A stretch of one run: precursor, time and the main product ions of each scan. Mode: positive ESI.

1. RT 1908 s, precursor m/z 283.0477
peakList = {109.0850: 5, 169.1099: 6, 185.1987: 6, 223.0890: 6, 224.9640: 6, 227.1094: 13, 237.1729: 9, 239.1293: 6, 241.0715: 6, 247.1891: 34, 265.1264: 100, 266.1951: 11, 266.9570: 60, 283.0454: 9}

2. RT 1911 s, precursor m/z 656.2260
peakList = {207.0435: 9, 223.0149: 33, 297.1810: 4, 355.0421: 28, 371.0517: 100, 389.2259: 6, 431.0783: 6, 445.0499: 40, 503.0801: 9, 521.1622: 6, 579.0034: 5, 593.0668: 49, 638.6312: 10, 639.6622: 6}

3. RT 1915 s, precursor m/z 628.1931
peakList = {269.2827: 7, 341.2822: 100, 342.3112: 19, 371.0969: 15, 374.2965: 13, 445.2470: 6, 489.0571: 14, 505.1032: 17, 547.4896: 6, 565.4329: 7, 583.5765: 9, 609.4711: 13, 610.4896: 46, 611.4667: 7}

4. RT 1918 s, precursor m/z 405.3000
peakList = {85.0855: 37, 113.1274: 35, 127.0713: 42, 141.0871: 52, 148.9597: 30, 247.1122: 100, 261.1484: 45, 265.1686: 30, 275.0827: 50, 279.2580: 14, 289.1925: 53, 293.2397: 19, 307.2082: 20, 387.2874: 40}

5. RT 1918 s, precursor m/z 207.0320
peakList = {109.1012: 2, 125.0711: 100, 164.9301: 10, 189.1632: 2, 191.0006: 5, 192.9803: 3, 207.0321: 88}

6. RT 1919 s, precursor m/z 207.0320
peakList = {109.0776: 9, 125.0798: 24, 147.0954: 16, 149.0085: 19, 161.0006: 28, 162.0401: 9, 165.0813: 46, 166.1077: 24, 189.1000: 100, 189.8041: 13, 190.9522: 10, 192.9649: 59, 193.8910: 8, 203.9957: 76}

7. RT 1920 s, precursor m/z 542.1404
peakList = {367.2650: 10, 443.3743: 8, 479.3924: 31, 482.3134: 12, 484.3568: 7, 486.3130: 14, 495.2488: 28, 496.3150: 12, 497.4157: 33, 506.3317: 8, 507.3860: 40, 523.3749: 13, 524.4147: 62, 525.2261: 100}

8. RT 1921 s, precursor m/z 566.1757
peakList = {129.0182: 2, 147.0902: 2, 223.0365: 10, 281.0242: 13, 297.0862: 5, 298.9935: 16, 344.1048: 2, 371.9933: 6, 503.3240: 20, 521.0052: 100, 524.4971: 3, 547.7567: 9, 548.5284: 9, 549.6496: 5}

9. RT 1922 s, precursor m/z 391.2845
peakList = {113.0429: 32, 148.9079: 100, 166.9547: 18, 233.1604: 2, 247.0420: 5, 261.0456: 22, 275.0871: 6, 279.0780: 93, 289.0922: 3, 373.2842: 4}

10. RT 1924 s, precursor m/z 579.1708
peakList = {321.2903: 19, 475.1080: 27, 516.4866: 22, 519.1926: 100, 521.3356: 39, 533.6894: 28, 543.4661: 30, 544.4700: 22, 547.4305: 19, 560.7418: 49, 561.5194: 79, 562.6171: 38, 563.2720: 79, 570.8414: 31}

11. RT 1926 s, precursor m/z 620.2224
peakList = {425.9581: 17, 427.1301: 19, 555.3538: 34, 559.7798: 54, 560.5119: 24, 561.2124: 22, 562.5980: 27, 564.2303: 27, 566.3557: 18, 575.4843: 17, 585.4142: 21, 601.6452: 92, 602.5951: 100, 603.4744: 72}

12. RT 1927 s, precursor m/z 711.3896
peakList = {198.9625: 11, 505.3332: 10, 613.5839: 47, 614.6429: 12, 630.5258: 20, 648.5706: 16, 651.3817: 25, 652.6250: 26, 653.5077: 100, 655.4686: 12, 666.7245: 27, 681.2798: 13, 693.5129: 66, 694.3993: 10}

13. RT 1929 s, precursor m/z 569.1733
peakList = {223.0906: 16, 281.2268: 13, 284.0738: 12, 299.0882: 12, 301.1109: 15, 307.1301: 15, 371.0833: 12, 505.8816: 29, 506.5056: 32, 520.2275: 90, 523.6412: 45, 524.3459: 100, 551.1993: 52, 559.9948: 17}

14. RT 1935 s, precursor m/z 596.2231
peakList = {355.0904: 5, 371.1106: 47, 491.2934: 3, 503.1022: 9, 515.3745: 4, 519.1170: 100, 519.9712: 3, 533.3922: 12, 550.6111: 3, 551.4373: 12, 561.5973: 2, 577.5875: 5, 578.4971: 12, 579.4700: 57}

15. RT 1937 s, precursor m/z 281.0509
peakList = {99.1057: 5, 105.0932: 6, 109.0191: 6, 114.0205: 6, 137.1229: 7, 147.1458: 8, 165.1971: 13, 189.1864: 7, 221.1878: 8, 223.1764: 9, 235.2886: 13, 254.1829: 10, 263.1887: 100, 264.3164: 32}

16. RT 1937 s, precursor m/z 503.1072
peakList = {147.0656: 10, 149.0448: 97, 167.0553: 19, 221.0840: 23, 225.0424: 3, 239.0950: 8, 281.0510: 85, 299.0616: 100, 326.9655: 12, 341.0177: 13, 344.9763: 49, 359.0286: 20, 415.0364: 37}

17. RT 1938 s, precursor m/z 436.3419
peakList = {98.9842: 36, 100.1122: 100, 149.0231: 57, 167.0329: 7, 189.7887: 4, 267.8267: 5, 404.0893: 4, 436.3425: 6}

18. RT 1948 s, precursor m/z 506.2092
peakList = {155.1147: 12, 281.0252: 18, 282.0270: 41, 282.9798: 44, 284.0624: 33, 371.0638: 88, 417.0518: 12, 418.0485: 13, 443.3163: 13, 461.2391: 91, 487.4079: 21, 488.3989: 44, 489.4673: 28, 490.1619: 100}

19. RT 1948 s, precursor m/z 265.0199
peakList = {135.1130: 5, 149.0614: 11, 167.1419: 5, 177.0967: 11, 203.1659: 5, 207.1149: 10, 209.1052: 6, 219.2016: 5, 221.1622: 8, 223.1089: 9, 229.1989: 7, 237.1772: 5, 247.2265: 100, 247.9969: 8}

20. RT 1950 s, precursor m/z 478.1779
peakList = {141.1743: 10, 237.0340: 43, 348.2860: 7, 371.0606: 100, 381.2847: 13, 415.3426: 23, 418.3819: 10, 432.1604: 7, 433.3482: 81, 443.8983: 7, 459.7068: 17, 460.3911: 56, 461.1204: 37, 469.1183: 7}

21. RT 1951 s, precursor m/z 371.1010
peakList = {116.9681: 14, 159.0147: 3, 192.8973: 2, 195.0359: 100, 266.9986: 3, 268.9498: 8, 285.0096: 14, 310.9969: 11, 329.0075: 10, 353.0438: 4, 355.0697: 16}

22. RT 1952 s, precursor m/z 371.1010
peakList = {128.9849: 4, 147.0519: 3, 195.0059: 5, 241.1271: 4, 259.1685: 14, 311.1725: 2, 329.0451: 21, 353.1445: 5, 354.4365: 2, 355.0921: 100, 355.7031: 10}

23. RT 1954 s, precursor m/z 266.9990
peakList = {123.0769: 22, 151.0914: 9, 155.0847: 7, 169.1326: 25, 203.1368: 6, 207.1564: 11, 209.1932: 9, 211.0718: 16, 221.0887: 11, 231.2939: 20, 239.1956: 6, 248.1221: 7, 249.1388: 100, 250.0502: 10}

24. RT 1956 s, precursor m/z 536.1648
peakList = {147.0654: 5, 149.0448: 60, 167.0553: 12, 221.0842: 12, 223.0634: 9, 225.0429: 5, 239.0947: 7, 281.0511: 80, 299.0618: 100, 326.9654: 9, 341.0182: 10, 344.9763: 29, 359.0285: 16, 415.0367: 33}

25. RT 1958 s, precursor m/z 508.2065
peakList = {307.1300: 39, 371.1080: 12, 373.0342: 36, 421.2317: 31, 445.2872: 100, 448.3233: 9, 450.2314: 8, 461.1807: 7, 462.4016: 15, 463.2687: 83, 489.5022: 33, 490.4798: 50, 491.3184: 21, 492.1273: 26}

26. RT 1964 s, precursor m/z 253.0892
peakList = {111.0427: 5, 123.0773: 6, 125.0454: 5, 155.0912: 5, 165.1740: 6, 193.0793: 18, 195.0103: 77, 197.1330: 8, 207.1887: 13, 210.2041: 6, 211.0261: 81, 217.2047: 15, 235.1577: 100, 236.1011: 8}

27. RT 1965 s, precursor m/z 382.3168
peakList = {103.0546: 100, 175.0423: 52, 175.9346: 2, 322.2853: 5, 323.3195: 5, 337.2286: 25, 338.1957: 3, 346.2590: 3, 347.1506: 3, 364.3145: 25, 365.2737: 9}

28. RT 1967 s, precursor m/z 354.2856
peakList = {103.0406: 100, 175.0782: 73, 266.9178: 33, 309.1481: 5, 336.3336: 10, 337.2197: 33}

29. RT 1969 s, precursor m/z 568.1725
peakList = {288.2589: 6, 371.1407: 11, 417.3685: 9, 425.2626: 7, 463.2648: 9, 481.1270: 16, 505.4478: 21, 510.3458: 20, 519.1419: 24, 522.6351: 27, 523.3942: 100, 550.3402: 34, 551.4197: 9, 556.7107: 8}

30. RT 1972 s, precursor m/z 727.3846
peakList = {467.7062: 4, 607.6929: 5, 629.6296: 31, 651.4608: 4, 653.7362: 5, 654.3728: 18, 655.2167: 4, 667.4697: 4, 669.2595: 100, 671.2870: 7, 682.6714: 5, 708.7185: 4, 709.4806: 8, 710.5557: 7}

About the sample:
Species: Mus musculus
MS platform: LTQ Orbitrap Velos Pro
Preparation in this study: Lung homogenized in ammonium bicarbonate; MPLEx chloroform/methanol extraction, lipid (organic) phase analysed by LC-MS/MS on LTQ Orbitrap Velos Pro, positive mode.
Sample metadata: time: 2 days; material: lung; method: lipidomics LC-MS/MS positive mode, LTQ Orbitrap Velos Pro
Dataset: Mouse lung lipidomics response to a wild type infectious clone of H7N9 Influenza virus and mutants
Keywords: omics, lipidomics, H7N9
MassIVE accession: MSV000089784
